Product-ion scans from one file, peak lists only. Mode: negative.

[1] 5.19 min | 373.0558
- 112.1053 : 52
- 151.9843 : 47
- 174.9564 : 76
- 255.0280 : 100
- 311.0561 : 83

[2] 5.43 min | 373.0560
- 67.0142 : 26
- 102.1174 : 29
- 208.0099 : 29
- 227.0336 : 62
- 239.0709 : 100
- 255.0285 : 40

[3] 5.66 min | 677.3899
- 73.9874 : 64
- 130.9266 : 54
- 216.7655 : 100
- 304.2976 : 75
- 618.0054 : 66

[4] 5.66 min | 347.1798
- 94.4048 : 78
- 100.0702 : 75
- 101.8675 : 78
- 108.8675 : 71
- 110.3599 : 86
- 117.5431 : 78
- 134.6216 : 74
- 221.2968 : 100

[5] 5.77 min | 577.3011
- 50.8514 : 14
- 54.2293 : 12
- 54.7979 : 13
- 58.5317 : 12
- 59.0125 : 100
- 78.5076 : 12
- 85.8416 : 15
- 101.0232 : 68
- 101.3750 : 13
- 221.3174 : 17
- 238.6908 : 13
- 288.3176 : 14

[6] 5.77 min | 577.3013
- 57.0332 : 8
- 59.0125 : 86
- 83.0125 : 4
- 101.0230 : 100
- 133.0092 : 4
- 161.8799 : 4
- 173.0804 : 5

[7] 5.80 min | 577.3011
- 50.3452 : 47
- 50.4108 : 41
- 59.0125 : 100
- 67.7735 : 55
- 74.7548 : 47
- 82.6065 : 56
- 136.4093 : 58
- 218.5706 : 46
- 221.3220 : 66
- 260.4767 : 56

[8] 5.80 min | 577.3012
- 54.5725 : 13
- 55.2234 : 13
- 59.0125 : 56
- 101.0229 : 100
- 119.1842 : 14
- 137.8446 : 13
- 159.3816 : 13
- 217.4056 : 69

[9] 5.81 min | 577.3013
- 59.0127 : 41
- 67.5098 : 19
- 75.6842 : 19
- 79.8572 : 22
- 101.0231 : 100
- 154.3302 : 22
- 221.3095 : 30
- 263.9122 : 21

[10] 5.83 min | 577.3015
- 59.0125 : 100
- 80.0676 : 91
- 101.0226 : 80
- 443.4808 : 80

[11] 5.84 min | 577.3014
- 79.9814 : 52
- 80.0536 : 63
- 101.0233 : 100
- 216.2377 : 57
- 468.9987 : 57

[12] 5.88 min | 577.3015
- 64.0536 : 84
- 160.8337 : 90
- 304.2884 : 100
- 306.9057 : 94

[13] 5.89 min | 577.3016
- 60.0516 : 67
- 77.6089 : 81
- 105.3088 : 98
- 106.3769 : 91
- 132.2764 : 88
- 153.7491 : 83
- 221.3155 : 100
- 370.1360 : 89
- 469.4021 : 99

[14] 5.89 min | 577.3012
- 196.0584 : 18
- 217.4072 : 100
